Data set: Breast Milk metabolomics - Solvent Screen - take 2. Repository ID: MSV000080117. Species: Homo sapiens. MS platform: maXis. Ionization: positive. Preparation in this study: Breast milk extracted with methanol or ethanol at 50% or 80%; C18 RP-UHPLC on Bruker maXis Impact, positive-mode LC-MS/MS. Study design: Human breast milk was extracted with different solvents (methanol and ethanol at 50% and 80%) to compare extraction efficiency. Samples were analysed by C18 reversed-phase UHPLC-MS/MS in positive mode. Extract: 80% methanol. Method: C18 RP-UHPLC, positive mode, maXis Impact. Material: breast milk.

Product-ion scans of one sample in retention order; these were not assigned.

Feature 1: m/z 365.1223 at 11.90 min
106.0074 9
115.9680 7
119.9580 7
131.0033 8
140.0018 8
143.0432 12
173.0139 8
189.0127 8
203.0049 8
207.1414 9
215.0845 7
224.8642 8
348.1097 9
365.1210 100

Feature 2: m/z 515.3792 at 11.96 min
138.0633 8
156.9918 8
211.1782 9
236.0146 10
241.0623 9
271.1886 13
275.0622 8
275.1413 10
340.1259 8
423.0710 12
433.0162 9
475.8456 8
494.8880 8
515.3790 100

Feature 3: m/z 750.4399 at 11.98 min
90.9819 10
165.0941 7
255.0402 7
365.1310 12
418.4900 7
460.6759 7
528.2959 7
641.5912 8
694.3764 10
709.4095 100
710.4139 79
711.4085 85
712.4169 22
748.5289 14

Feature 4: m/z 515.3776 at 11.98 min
127.9604 11
146.0568 11
184.8969 11
238.0890 12
256.1113 12
274.2804 11
283.2771 13
347.1266 12
381.1188 12
383.2992 10
444.9773 10
451.0113 11
513.0814 10
515.3780 100

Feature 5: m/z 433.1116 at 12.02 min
91.0580 9
97.9584 10
107.0909 10
119.0955 9
165.0254 12
186.9901 10
195.0845 10
197.0415 9
203.0699 9
259.0664 9
269.0873 9
269.2961 9
365.1215 100
367.1310 9

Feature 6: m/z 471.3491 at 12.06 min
115.9692 8
179.0938 9
242.9764 9
251.0058 8
272.1353 8
288.8205 10
303.0256 7
303.9989 8
338.3461 6
383.0043 8
427.2762 11
469.2632 10
469.3256 8
471.3518 100

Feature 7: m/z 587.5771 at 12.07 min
87.0491 7
116.0895 4
151.1608 5
173.1210 4
273.0018 4
326.1026 4
360.0802 4
422.0121 4
493.2304 4
499.3288 4
547.0350 4
553.3722 5
566.9937 4
587.5740 100

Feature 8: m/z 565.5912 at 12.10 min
95.0931 4
281.3066 18
282.2921 100
283.2958 19
299.3177 40
300.3247 9
309.3392 21
310.3243 64
311.3235 30
312.3282 4
327.3520 24
328.3609 4
562.3547 13
565.5957 10

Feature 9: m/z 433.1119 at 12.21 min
106.9720 11
122.1040 7
152.0915 7
177.0251 12
185.0520 8
213.0230 7
261.9777 7
262.1225 7
319.0022 7
365.0782 8
365.1222 100
430.3046 19
431.2815 10
431.3203 7

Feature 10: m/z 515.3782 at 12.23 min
101.0720 8
163.0026 10
211.0250 9
213.0224 8
234.0730 8
255.0695 7
303.9679 8
315.2628 7
321.1638 7
365.1352 7
388.2945 9
447.0442 7
495.8391 7
515.3762 100

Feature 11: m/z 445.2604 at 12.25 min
147.0291 6
147.9804 8
162.9783 7
163.0047 6
176.9741 6
200.9843 7
210.9813 9
267.1501 6
295.1999 6
341.2045 8
399.2516 15
443.3138 11
443.3380 6
445.2579 100

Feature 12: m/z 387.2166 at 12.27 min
98.9623 12
121.0686 14
177.0163 12
249.0594 14
283.1594 21
299.1512 13
339.2284 14
341.1450 14
341.2095 51
342.2128 19
385.2010 13
385.2264 12
385.2702 58
387.2143 100

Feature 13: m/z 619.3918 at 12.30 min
133.9799 10
185.0726 10
201.0969 8
255.0021 8
287.9522 8
421.1295 8
515.2135 9
540.0474 13
573.3774 12
593.4966 10
616.5764 9
616.6232 9
617.4330 14
619.3920 100

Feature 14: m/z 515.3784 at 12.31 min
101.0757 14
103.9702 11
115.9762 15
117.9621 10
149.1434 11
176.0337 11
181.0407 9
229.2461 10
338.3599 11
412.3029 15
469.3338 16
471.3445 11
513.3893 12
515.3768 100

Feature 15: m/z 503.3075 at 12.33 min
177.0169 15
243.1287 9
264.0761 8
305.0957 8
328.9850 8
357.0504 8
365.1234 18
437.2081 8
457.2991 40
458.3011 28
459.2984 8
470.7380 9
501.3505 14
503.3054 100

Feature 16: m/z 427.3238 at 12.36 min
119.9651 10
123.0572 10
133.0908 10
148.9430 9
163.1139 10
177.1233 10
203.0681 11
205.1329 10
340.8939 9
349.2398 10
363.1971 9
373.9945 11
425.3163 14
427.3254 100

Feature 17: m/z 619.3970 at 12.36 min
115.9664 9
204.9962 9
269.0169 10
288.9672 10
365.1214 9
384.0729 10
392.9915 8
458.2969 9
559.0809 10
573.3948 31
585.5653 10
616.6075 11
617.4291 14
619.3974 100

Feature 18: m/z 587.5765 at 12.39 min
63.9146 8
89.0677 8
115.9688 12
204.0687 7
217.0924 8
293.0528 6
295.1974 6
309.0182 7
418.2679 7
477.2605 10
548.0034 8
550.4260 8
568.4583 8
587.5751 100

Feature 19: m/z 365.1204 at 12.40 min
131.0574 5
147.1181 5
163.0108 5
164.0864 5
185.0400 5
203.0637 5
229.0744 6
245.0750 6
246.2840 5
305.0952 13
305.1740 6
331.7694 6
347.1082 10
365.1214 100

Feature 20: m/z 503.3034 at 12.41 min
85.0351 8
110.0402 8
126.9256 8
177.0213 7
183.0791 8
203.0636 8
365.1216 30
366.1303 7
399.2540 9
400.2484 7
419.0062 8
457.2963 20
486.7906 9
503.3040 100

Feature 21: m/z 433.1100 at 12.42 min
103.0438 8
107.0885 7
160.9615 12
165.0366 8
176.9737 8
203.0580 13
203.1826 7
228.1065 7
237.0439 8
365.1210 100
366.1204 29
367.1138 8
379.8000 7
384.2607 8

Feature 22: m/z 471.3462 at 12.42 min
115.9676 8
133.9821 8
135.9754 7
195.1367 8
222.9863 7
283.1748 7
356.0576 10
365.1442 8
425.3411 9
427.3060 10
433.0432 7
452.3628 10
469.3963 10
471.3482 100

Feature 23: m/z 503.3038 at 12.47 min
119.9623 11
140.1550 15
160.9901 10
161.0204 11
163.9167 12
365.1230 38
405.1025 11
422.9936 10
425.8374 9
457.2982 27
465.0446 11
487.3284 13
501.7850 12
503.3055 100

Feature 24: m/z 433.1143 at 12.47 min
107.0927 14
135.0850 18
171.0117 9
192.9693 11
203.0675 12
234.0976 16
267.0645 16
272.9826 11
346.3174 10
365.1198 100
365.2249 10
366.1212 19
411.1146 10
431.2867 12

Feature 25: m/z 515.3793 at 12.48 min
200.0068 10
226.8873 11
234.8069 13
274.2914 11
283.2766 11
329.2123 12
365.1238 12
382.9894 10
437.1591 11
469.3319 14
469.3657 15
471.9682 10
513.4843 11
515.3802 100

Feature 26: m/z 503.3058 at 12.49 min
139.0390 9
143.0907 10
177.0165 9
283.2862 8
365.1206 34
365.1873 8
399.2539 13
457.2979 45
458.2986 10
461.1593 9
465.0119 9
500.4135 9
501.3593 21
503.3065 100

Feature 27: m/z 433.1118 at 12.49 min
111.0481 6
117.9654 6
119.0898 15
138.0609 7
143.0170 8
177.0209 10
210.0182 7
238.0835 7
364.9594 6
365.1218 100
366.1246 10
368.9848 8
430.3092 8
431.2857 10

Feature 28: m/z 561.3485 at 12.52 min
172.9956 8
254.2257 8
274.9500 9
309.3360 11
333.2933 8
365.1168 15
457.3040 10
492.4143 9
512.8712 8
515.3434 33
559.3560 8
559.4067 66
559.5482 27
561.3533 100

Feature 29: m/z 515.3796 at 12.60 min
88.0817 10
158.9860 9
195.0739 9
231.1504 9
259.0222 9
318.8171 11
349.1757 11
424.2908 10
447.2887 10
449.2280 10
461.7324 9
469.3316 9
470.3372 12
515.3782 100

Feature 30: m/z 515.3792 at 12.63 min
123.1253 9
153.0860 8
165.1077 10
233.1710 10
256.2749 16
327.1526 8
349.1686 9
365.1325 9
366.6790 10
417.0659 9
426.3370 9
429.2112 9
469.3309 12
515.3809 100

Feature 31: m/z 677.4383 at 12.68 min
115.0746 11
158.9679 13
166.1047 13
237.1301 11
277.0632 13
279.0091 12
305.0948 12
313.0106 12
534.4141 12
551.3484 21
569.0161 12
654.1001 11
663.4889 12
677.4424 100

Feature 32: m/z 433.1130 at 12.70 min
53.0035 7
147.0099 7
156.0961 6
164.1199 5
177.0244 6
229.0479 7
267.0580 11
357.2073 6
365.1213 100
366.1262 23
367.1412 6
370.7508 6
430.4213 7
431.2845 6

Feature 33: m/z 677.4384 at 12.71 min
99.0454 14
115.9700 9
222.0260 11
251.9135 10
445.0073 11
448.1666 11
495.2631 9
551.4186 11
611.0511 10
623.9496 10
631.3906 10
640.4294 9
675.4819 24
677.4390 100

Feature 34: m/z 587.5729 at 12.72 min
115.0832 14
134.9691 11
232.1301 11
242.2900 11
243.2924 11
282.9781 10
309.0209 11
365.1165 13
388.1529 10
431.2259 11
455.5025 10
527.9905 11
538.6417 11
587.5742 100

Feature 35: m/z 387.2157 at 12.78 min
46.0394 9
114.0302 12
115.9659 9
170.9855 9
239.2538 11
283.1617 9
287.1541 11
299.2001 9
311.8586 11
313.2364 9
341.2094 48
342.2184 14
385.2765 26
387.2167 100

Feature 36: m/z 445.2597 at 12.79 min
155.8729 10
178.9661 9
219.0092 10
224.9716 9
242.0509 10
279.0190 11
341.2071 15
399.1898 9
399.2504 23
400.0721 9
425.0195 10
442.3782 9
443.3168 15
445.2639 100

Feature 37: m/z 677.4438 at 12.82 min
137.1100 11
158.9738 9
254.7625 10
317.2578 10
343.1732 10
367.1249 9
427.0192 10
431.7195 10
589.9073 10
592.0241 12
631.4286 11
640.9710 9
675.4841 16
677.4406 100

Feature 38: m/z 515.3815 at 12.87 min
186.9801 13
244.9991 10
246.9665 10
283.2807 10
295.0582 11
307.0233 10
347.0401 9
379.0323 9
393.1333 11
411.2931 9
469.3558 13
470.3411 12
512.1981 11
515.3789 100

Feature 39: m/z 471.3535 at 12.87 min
115.9685 11
158.0828 13
304.2880 10
321.1721 9
327.2718 11
329.1807 9
365.1152 11
372.0247 8
406.3529 9
425.2793 9
425.3900 9
427.2848 8
469.3343 9
471.3539 100

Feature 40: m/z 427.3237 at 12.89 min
99.9757 10
115.9705 19
122.9906 7
132.9492 7
157.0267 8
165.0997 8
174.0248 9
286.0604 9
295.1972 7
324.3497 11
381.2870 7
387.0029 8
425.3762 7
427.3209 100

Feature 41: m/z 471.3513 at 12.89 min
117.9676 7
161.0278 12
223.9769 8
235.0291 8
236.2620 7
273.1893 10
302.9983 8
314.2224 8
356.9863 10
425.3152 8
427.3205 16
433.0202 9
469.4187 7
471.3520 100

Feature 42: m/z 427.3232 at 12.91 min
101.0602 13
115.9672 11
148.9815 13
151.0219 12
157.0244 10
175.0520 10
181.0416 10
186.9960 11
189.0186 11
269.0195 12
360.2697 11
381.9788 11
424.7415 12
427.3234 100

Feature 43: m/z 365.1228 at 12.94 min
101.0721 4
105.0009 4
131.0057 5
152.1306 3
185.0545 4
203.0621 7
203.1245 4
221.0700 3
262.2895 4
275.0822 4
305.0912 6
305.1548 5
347.1049 6
365.1231 100

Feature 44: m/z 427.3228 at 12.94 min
90.9804 11
95.0875 9
102.9111 11
115.9724 10
123.0877 9
211.0224 11
213.1155 10
248.9067 11
275.7156 9
322.1411 14
355.2234 11
383.2716 10
387.9778 9
427.3241 100

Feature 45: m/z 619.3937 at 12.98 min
117.9661 17
135.9711 12
237.0048 13
258.1297 11
340.1732 11
353.2844 13
365.1491 11
469.3493 11
550.9896 13
555.0663 13
573.3903 23
597.4564 11
617.4343 12
619.3987 100

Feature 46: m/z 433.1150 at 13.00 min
119.0926 15
135.0828 5
175.0020 6
177.0220 13
179.0330 6
185.0437 7
267.0604 9
283.1764 5
283.9899 7
288.1931 7
365.1226 100
366.1259 22
367.1280 6
431.2752 6

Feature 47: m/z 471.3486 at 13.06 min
115.9679 6
117.9631 7
218.9354 8
257.1372 7
274.0636 6
302.9874 6
345.9134 8
365.1110 6
367.1194 6
406.2988 6
427.3172 6
427.4035 7
450.8178 6
471.3503 100

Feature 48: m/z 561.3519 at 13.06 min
133.9848 11
134.9622 9
206.8152 8
226.1339 9
242.2919 10
299.0141 9
365.1148 13
381.0262 9
515.3408 24
516.3479 13
536.3925 8
559.4052 88
559.5430 37
561.3490 100

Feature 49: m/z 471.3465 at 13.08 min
115.9666 8
117.9628 7
133.0885 8
141.0005 9
159.0153 9
239.0007 8
261.0919 8
271.0762 10
305.1186 8
339.9706 8
405.0085 8
426.0308 8
441.0353 8
471.3499 100

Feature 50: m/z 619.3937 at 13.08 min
115.9697 11
134.9827 10
173.1284 10
200.1028 13
241.1199 10
331.0348 11
365.1154 20
515.3304 14
540.0281 20
573.4115 18
574.3976 12
616.5957 14
617.4341 24
619.3934 100

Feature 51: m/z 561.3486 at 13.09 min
109.0290 13
115.9676 9
159.0830 10
282.2849 12
309.3419 9
310.3230 13
365.1243 25
515.3391 19
516.3502 17
517.3361 9
522.1085 10
559.4055 95
559.5410 51
561.3480 100

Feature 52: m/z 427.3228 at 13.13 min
117.9661 9
165.1022 7
167.0415 8
175.1254 9
185.0732 7
195.0125 9
219.0386 8
254.1654 8
316.8284 7
357.1853 7
381.3760 10
387.0810 7
425.3014 7
427.3230 100

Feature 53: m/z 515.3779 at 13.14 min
173.9749 6
212.1036 6
283.2936 7
284.2709 6
298.2895 6
344.2519 6
351.0649 6
365.1244 10
469.3404 8
470.3235 6
500.0535 6
508.4012 6
512.5223 8
515.3784 100

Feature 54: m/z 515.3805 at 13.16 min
133.0938 6
210.9648 6
228.2430 7
244.1405 8
252.1226 6
293.0395 10
315.9909 6
382.8108 7
431.2398 7
449.0439 7
469.3362 11
471.2735 8
513.3588 6
515.3790 100

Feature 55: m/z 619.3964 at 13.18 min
115.9683 23
117.9657 12
133.9760 13
168.0043 12
170.0202 13
264.2743 18
282.2909 13
360.0963 11
500.9842 11
573.3932 24
578.6668 12
617.4295 22
617.5772 11
619.3971 100

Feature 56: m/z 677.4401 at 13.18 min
215.8964 9
222.8778 11
245.9268 9
262.9438 9
337.1633 10
341.0364 9
365.1281 30
369.0087 9
399.8185 11
511.1854 10
631.4318 10
640.9501 9
675.4733 18
677.4445 100

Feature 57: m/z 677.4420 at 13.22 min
133.9784 12
149.0350 13
174.0436 12
274.0547 10
365.1231 20
463.0581 10
511.1817 20
551.3508 15
612.3073 11
631.4296 14
633.1227 9
675.4893 13
675.5648 10
677.4377 100

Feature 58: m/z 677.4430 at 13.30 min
107.9737 14
117.9658 11
324.9740 12
365.1295 12
367.1212 12
411.0632 11
500.1219 12
582.8981 12
641.4393 18
653.0568 12
653.9664 12
675.4731 15
675.5862 12
677.4426 100

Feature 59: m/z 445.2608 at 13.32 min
107.9691 8
125.0294 10
161.9903 8
166.9875 9
188.9805 16
236.9927 9
279.0123 8
291.0107 7
331.2276 8
339.0373 8
341.2048 10
399.2566 30
399.3246 9
445.2602 100

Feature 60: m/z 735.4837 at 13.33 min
205.0551 10
218.0980 11
222.0114 13
297.0340 9
319.2071 13
365.1207 45
367.1502 10
369.3018 9
401.0268 10
647.9836 11
656.0397 11
699.5356 9
732.3647 9
735.4852 100
